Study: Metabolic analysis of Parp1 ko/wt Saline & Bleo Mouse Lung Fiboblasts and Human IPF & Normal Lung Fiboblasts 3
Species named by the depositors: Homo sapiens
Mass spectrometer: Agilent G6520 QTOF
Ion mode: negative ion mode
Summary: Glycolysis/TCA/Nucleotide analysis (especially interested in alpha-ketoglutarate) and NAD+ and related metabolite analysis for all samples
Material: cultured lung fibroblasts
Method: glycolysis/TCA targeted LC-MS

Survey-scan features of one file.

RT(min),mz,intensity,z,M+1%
25.45,155.946,1.6e3,-,-
25.45,176.984,6.7e2,-,-
25.47,285.098,1.3e3,-,-
25.50,276.933,7.4e2,-,-
25.52,305.020,8.4e2,-,-
25.52,909.053,7.3e2,-,-
25.55,1008.000,6.8e2,-,-
25.55,270.932,6.7e2,-,-
25.55,194.938,6.3e2,-,-
25.57,194.904,8.5e2,-,-
25.59,246.889,8.2e2,-,-
25.60,177.037,5.8e2,-,-
25.62,248.043,6.5e2,-,-
25.70,270.931,6.0e2,-,-
25.70,255.820,5.8e2,-,-
25.72,396.864,6.5e2,-,-
25.72,329.923,6.1e2,-,-
25.72,270.881,5.8e2,-,-
25.74,209.935,9.4e2,-,-
25.74,299.003,9.2e2,-,-
25.74,214.913,6.5e2,-,-
25.74,281.250,6.1e2,-,-
25.75,192.956,7.0e2,-,-
25.75,241.217,6.4e2,-,-
25.77,116.968,9.4e2,-,-
25.77,1008.003,6.5e2,-,-
25.79,968.000,1.4e3,1,23
25.79,331.920,6.5e2,-,-
25.80,260.921,7.1e2,-,-
25.80,325.014,7.1e2,-,-
25.82,285.100,1.2e3,-,-
25.82,186.976,5.8e2,-,-
25.84,292.893,1.5e3,-,-
25.84,984.005,1.4e3,-,-
25.85,257.924,1.4e3,-,-
25.85,152.937,6.1e2,-,-
25.87,234.921,1.2e3,-,-
25.87,755.983,1.0e3,-,-
25.87,978.975,9.8e2,-,-
25.87,335.900,7.6e2,-,-
25.87,364.889,6.0e2,-,-
25.89,982.386,7.7e2,-,-
25.90,176.980,6.5e2,-,-
25.92,314.904,1.0e3,-,-
25.92,313.906,7.8e2,-,-
25.92,276.929,7.0e2,-,-
25.92,246.889,6.8e2,-,-
25.94,285.097,1.2e3,-,-
25.94,1005.969,9.1e2,-,-
25.94,287.913,6.8e2,-,-
25.94,909.056,6.5e2,-,-
25.94,693.973,6.0e2,-,-
25.95,156.944,1.0e3,-,-
25.95,311.910,7.3e2,-,-
25.97,857.972,1.2e3,-,-
25.97,581.956,1.0e3,-,-
25.99,314.909,8.5e2,-,-
25.99,260.918,6.8e2,-,-
25.99,248.969,5.9e2,-,-
26.00,263.053,6.3e2,-,-
26.02,249.035,1.6e3,-,-
26.04,364.884,7.6e2,-,-
26.07,191.020,8.0e2,-,-
26.07,364.889,6.9e2,-,-
26.09,311.908,7.9e2,-,-
26.09,186.973,7.7e2,-,-
26.10,982.407,8.1e2,-,-
26.10,882.022,6.4e2,-,-
26.10,177.041,5.9e2,-,-
26.12,208.070,8.3e2,-,-
26.12,310.902,8.3e2,-,-
26.14,134.893,7.1e2,-,-
26.14,338.892,6.9e2,-,-
26.14,248.970,6.5e2,-,-
26.15,329.920,7.0e2,-,-
26.15,257.820,5.8e2,-,-
26.17,314.905,1.2e3,-,-
26.17,176.983,6.6e2,-,-
26.20,281.247,5.9e2,-,-
26.22,270.933,6.6e2,-,-
26.22,94.980,6.4e2,-,-
26.22,230.914,5.9e2,-,-
26.24,1007.991,7.3e2,-,-
26.24,192.956,6.9e2,-,-
26.27,194.904,8.4e2,-,-
26.29,332.914,1.1e3,-,-
26.29,134.893,6.3e2,-,-
26.30,1080.001,5.9e2,-,-
26.32,233.927,9.3e2,-,-
26.34,331.916,7.6e2,-,-
26.34,325.015,6.4e2,-,-
26.35,260.917,7.8e2,-,-
26.37,234.922,1.2e3,-,-
26.39,257.922,1.2e3,-,-
26.39,306.074,1.1e3,-,-
26.40,310.900,7.8e2,-,-
26.40,311.910,6.1e2,-,-
26.44,209.933,1.1e3,-,-
26.44,116.966,8.1e2,-,-
26.44,989.013,5.9e2,-,-
26.44,208.068,5.9e2,-,-
26.44,335.899,5.8e2,-,-
26.45,176.984,6.2e2,-,-
26.47,288.908,1.5e3,-,-
26.47,984.006,1.1e3,-,-
26.47,978.978,7.6e2,-,-
26.49,193.051,8.6e2,-,-
26.49,256.237,8.2e2,-,-
26.49,197.806,5.8e2,-,-
26.50,234.921,9.6e2,-,-
26.54,191.020,6.6e2,-,-
26.54,209.067,6.0e2,-,-
26.57,1007.989,6.5e2,-,-
26.59,257.819,7.8e2,-,-
26.62,857.980,7.5e2,-,-
26.62,281.247,5.8e2,-,-
26.65,209.932,1.0e3,-,-
26.72,1080.008,8.6e2,-,-
26.72,116.966,7.4e2,-,-
26.72,186.972,6.7e2,-,-
26.74,984.012,1.1e3,-,-
26.74,285.099,1.1e3,-,-
26.74,255.821,7.9e2,-,-
26.75,1118.147,8.8e2,-,-
26.77,197.806,7.7e2,-,-
26.77,176.984,6.5e2,-,-
26.79,1063.024,1.1e3,-,-
26.79,156.948,1.1e3,-,-
26.80,1005.970,7.0e2,-,-
26.80,195.812,6.8e2,-,-
26.84,330.910,8.1e2,-,-
26.84,978.970,7.6e2,-,-
26.85,119.137,1.1e3,-,-
26.85,121.032,6.7e2,-,-
26.87,197.807,1.0e3,-,-
26.87,284.269,6.5e2,-,-
26.87,116.970,6.4e2,-,-
26.89,256.233,1.2e3,-,-
26.89,856.979,7.0e2,-,-
26.92,343.071,1.2e3,-,-
26.94,177.040,6.8e2,-,-
26.95,1162.227,1.2e3,-,-
26.95,156.944,1.2e3,-,-
26.97,156.943,8.4e2,-,-
26.99,470.252,7.1e2,-,-
27.00,635.357,6.4e2,-,-
27.02,433.295,1.0e3,-,-
27.04,984.005,1.1e3,-,-
27.04,171.134,8.8e2,-,-
27.04,171.100,7.4e2,-,-
27.04,223.019,6.3e2,-,-
27.05,152.937,6.6e2,-,-
27.09,193.051,9.6e2,-,-
27.09,982.398,6.4e2,-,-
27.09,132.937,6.3e2,-,-
27.09,661.372,6.3e2,-,-
27.09,856.974,5.9e2,-,-
27.10,186.973,7.3e2,-,-
27.10,497.288,5.9e2,-,-
27.12,489.279,9.0e2,-,-
27.12,470.251,7.1e2,-,-
27.14,115.075,8.7e2,-,-
27.17,959.980,1.4e3,-,-
27.17,1008.002,8.3e2,-,-
27.17,463.277,6.8e2,-,-
27.17,503.273,6.8e2,-,-
27.19,236.177,8.5e2,-,-
27.19,1177.231,8.4e2,-,-
27.19,607.384,6.5e2,-,-
27.19,499.282,6.2e2,-,-
27.20,257.817,7.4e2,-,-
27.22,193.053,1.3e3,-,-
27.24,312.170,8.5e2,-,-
27.24,156.946,7.8e2,-,-
27.24,255.374,6.8e2,-,-
27.24,1005.979,6.7e2,-,-
27.25,253.216,1.3e3,-,-
27.25,351.219,1.1e3,-,-
27.25,635.354,7.2e2,-,-
27.27,487.283,1.6e3,-,-
27.27,265.146,9.0e2,-,-
27.27,728.993,7.5e2,-,-
27.27,292.892,5.9e2,-,-
27.29,978.970,7.1e2,-,-
27.29,330.915,6.4e2,-,-
27.30,284.269,1.1e3,-,-
27.30,978.980,8.6e2,-,-
27.30,437.263,7.4e2,-,-
27.30,513.292,6.8e2,-,-
27.32,1010.019,8.1e2,-,-
27.34,325.182,1.1e3,-,-
27.34,299.004,8.7e2,-,-
27.34,248.043,8.4e2,-,-
27.34,339.028,6.0e2,-,-
27.34,463.282,6.0e2,-,-
27.34,234.923,5.9e2,-,-
27.35,489.274,8.7e2,-,-
27.35,501.267,7.4e2,-,-
27.35,257.815,6.1e2,-,-
27.37,155.947,9.3e2,-,-
27.37,981.603,5.9e2,-,-
27.37,195.031,5.9e2,-,-
27.39,271.159,8.1e2,-,-
27.39,325.015,6.7e2,-,-
27.40,116.969,9.6e2,-,-
27.42,121.032,8.9e2,-,-
27.42,194.901,6.5e2,-,-
27.45,249.157,6.8e2,-,-
27.47,223.022,6.5e2,-,-
27.47,999.010,5.8e2,-,-
27.49,755.982,9.9e2,-,-
27.49,177.035,7.8e2,-,-
27.50,274.053,6.4e2,-,-
27.52,128.035,1.4e3,-,-
27.54,255.821,8.5e2,-,-
27.54,257.817,7.5e2,-,-
27.54,351.218,7.0e2,-,-
27.54,1063.018,6.0e2,-,-
27.55,959.521,8.6e2,-,-
27.55,958.511,7.4e2,-,-
27.55,116.969,7.4e2,-,-
27.57,274.049,7.1e2,-,-
27.57,219.844,6.0e2,-,-
27.59,515.284,6.4e2,-,-
27.59,470.251,6.0e2,-,-
27.59,332.912,5.9e2,-,-
27.60,176.985,8.2e2,-,-
27.60,330.917,7.8e2,-,-
27.60,339.032,7.7e2,-,-
27.60,886.550,7.6e2,-,-
27.60,171.103,6.4e2,-,-
27.62,284.266,1.1e3,-,-
27.62,250.981,6.8e2,-,-
27.62,423.090,6.4e2,-,-
27.62,336.898,5.8e2,-,-
27.64,983.992,1.2e3,-,-
27.64,209.934,7.1e2,-,-
27.64,1177.237,6.5e2,-,-
27.67,193.056,1.3e3,-,-
27.67,274.053,6.2e2,-,-
27.70,288.908,9.8e2,-,-
27.70,885.547,8.9e2,-,-
27.72,312.905,7.9e2,-,-
27.72,177.039,6.5e2,-,-
27.75,171.101,8.8e2,-,-
27.75,271.154,7.8e2,-,-
27.75,909.050,6.5e2,-,-
27.77,487.287,8.2e2,-,-
27.77,209.065,6.2e2,-,-
27.79,1007.996,9.5e2,-,-
27.79,1090.026,6.3e2,-,-
27.80,171.136,1.1e3,-,-
27.80,116.968,8.0e2,-,-
27.80,882.027,6.7e2,-,-
27.80,236.178,6.3e2,-,-
27.82,299.004,9.8e2,-,-
27.82,250.978,7.2e2,-,-
27.82,156.946,6.0e2,-,-
27.84,292.891,6.0e2,-,-
27.85,257.924,6.2e2,-,-
27.87,285.099,1.7e3,-,-
27.87,253.215,1.2e3,-,-
27.87,336.899,6.1e2,-,-
27.87,788.544,6.1e2,-,-
27.89,722.510,6.1e2,-,-
27.90,174.955,1.2e3,-,-
27.90,209.932,8.8e2,-,-
27.92,984.007,1.5e3,-,-
27.92,1080.008,7.0e2,-,-
27.94,121.032,1.1e3,-,-
27.94,305.020,1.0e3,-,-
27.94,271.158,8.1e2,-,-
27.94,177.039,8.0e2,-,-
27.94,345.088,7.1e2,-,-
27.94,174.988,7.0e2,-,-
27.99,253.218,9.6e2,-,-
27.99,223.023,9.6e2,-,-
27.99,351.221,6.1e2,-,-
27.99,269.244,5.7e2,-,-
28.02,274.048,7.3e2,-,-
28.02,423.094,6.7e2,-,-
28.04,265.147,1.1e3,-,-
28.04,325.017,1.1e3,-,-
28.04,339.031,8.4e2,-,-
28.04,312.172,7.5e2,-,-
28.04,249.161,5.9e2,-,-
28.05,284.269,1.0e3,-,-
28.07,766.535,1.2e3,-,-
28.07,748.521,7.2e2,-,-
28.07,271.086,6.0e2,-,-
28.10,233.924,7.2e2,-,-
28.12,1008.003,9.5e2,-,-
28.17,130.087,8.4e2,-,-
28.17,309.178,5.9e2,-,-
28.19,897.016,6.5e2,-,-
28.19,796.016,6.3e2,-,-
28.19,250.981,6.3e2,-,-
28.19,768.531,5.9e2,-,-
28.20,487.281,5.9e2,-,-
28.20,794.552,5.9e2,-,-
28.22,767.539,8.0e2,-,-
28.22,336.899,7.3e2,-,-
28.22,269.249,6.3e2,-,-
28.24,113.021,7.0e2,-,-
28.25,223.021,8.3e2,-,-
28.25,209.935,7.9e2,-,-
28.29,142.021,6.4e2,-,-
28.30,174.955,1.2e3,-,-
28.30,312.908,9.6e2,-,-
28.30,603.958,6.9e2,-,-
28.30,211.065,6.4e2,-,-
28.32,978.973,8.7e2,-,-
28.32,999.021,7.7e2,-,-
28.32,423.090,6.0e2,-,-
28.34,292.887,6.9e2,-,-
28.34,177.036,6.6e2,-,-
28.34,723.504,6.1e2,-,-
28.37,339.024,7.7e2,-,-
28.37,345.087,7.7e2,-,-
28.39,330.915,9.5e2,-,-
28.40,129.091,7.4e2,-,-
28.40,211.062,6.2e2,-,-
28.42,723.495,6.7e2,-,-
28.44,199.170,7.5e2,-,-
28.44,351.219,6.5e2,-,-
28.45,959.972,1.3e3,-,-
28.45,339.030,6.6e2,-,-
28.47,177.042,8.9e2,-,-
28.49,242.212,6.5e2,-,-
28.50,234.920,7.3e2,-,-
28.50,195.032,6.1e2,-,-
28.50,994.029,5.8e2,-,-
28.52,380.984,6.0e2,-,-
28.52,269.246,5.9e2,-,-
28.54,271.081,5.8e2,-,-
28.55,248.042,1.1e3,-,-
28.55,724.490,8.0e2,-,-
28.57,174.953,9.7e2,-,-
28.57,271.155,9.7e2,-,-
28.57,1040.322,7.5e2,-,-
28.57,327.010,6.5e2,-,-
28.59,423.086,8.2e2,-,-
28.59,325.182,7.6e2,-,-
28.59,112.984,6.2e2,-,-
28.62,274.051,9.3e2,-,-
28.62,279.232,6.1e2,-,-
28.64,288.908,1.3e3,-,-
28.64,249.972,6.2e2,-,-
28.67,728.993,1.1e3,-,-
28.67,856.980,9.9e2,-,-
28.67,330.916,8.3e2,-,-
28.67,299.007,8.3e2,-,-
28.67,305.021,7.7e2,-,-
28.69,176.987,8.1e2,-,-
28.72,136.891,7.9e2,-,-
28.72,909.053,5.8e2,-,-
28.74,255.822,5.8e2,-,-
28.75,116.072,6.9e2,-,-
28.77,380.987,5.9e2,-,-
28.79,193.053,1.6e3,-,-
28.79,248.040,1.2e3,-,-
28.79,177.039,7.7e2,-,-
28.79,1080.000,6.1e2,-,-
28.82,176.988,9.2e2,-,-
28.84,299.002,9.0e2,-,-
28.84,269.248,7.5e2,-,-
28.85,603.953,6.8e2,-,-
28.87,271.088,6.4e2,-,-
28.89,325.186,6.5e2,-,-
28.90,151.053,6.1e2,-,-
28.92,258.918,1.3e3,-,-
28.92,223.019,1.1e3,-,-
28.92,1040.312,8.0e2,-,-
28.92,325.181,7.8e2,-,-
28.94,174.955,1.0e3,-,-
28.94,305.017,9.0e2,-,-
28.94,271.156,8.5e2,-,-
28.94,183.004,6.0e2,-,-
28.95,192.957,5.8e2,-,-
28.97,174.986,7.5e2,-,-
28.99,150.936,8.8e2,-,-
29.00,174.991,7.6e2,-,-
29.00,1080.011,6.1e2,-,-
29.00,250.979,6.0e2,-,-
29.02,281.245,1.2e3,-,-
29.02,209.933,7.8e2,-,-
29.02,280.980,6.1e2,-,-
29.04,265.147,1.1e3,-,-
29.04,233.924,6.2e2,-,-
29.05,151.050,5.9e2,-,-
29.07,312.907,7.7e2,-,-
29.10,171.101,9.2e2,-,-
29.12,199.165,8.1e2,-,-
29.12,339.027,7.8e2,-,-
29.12,209.068,7.0e2,-,-
29.12,423.090,6.7e2,-,-
29.14,235.181,1.5e3,-,-
29.14,330.921,7.4e2,-,-
29.14,113.022,6.0e2,-,-
29.15,312.910,7.9e2,-,-
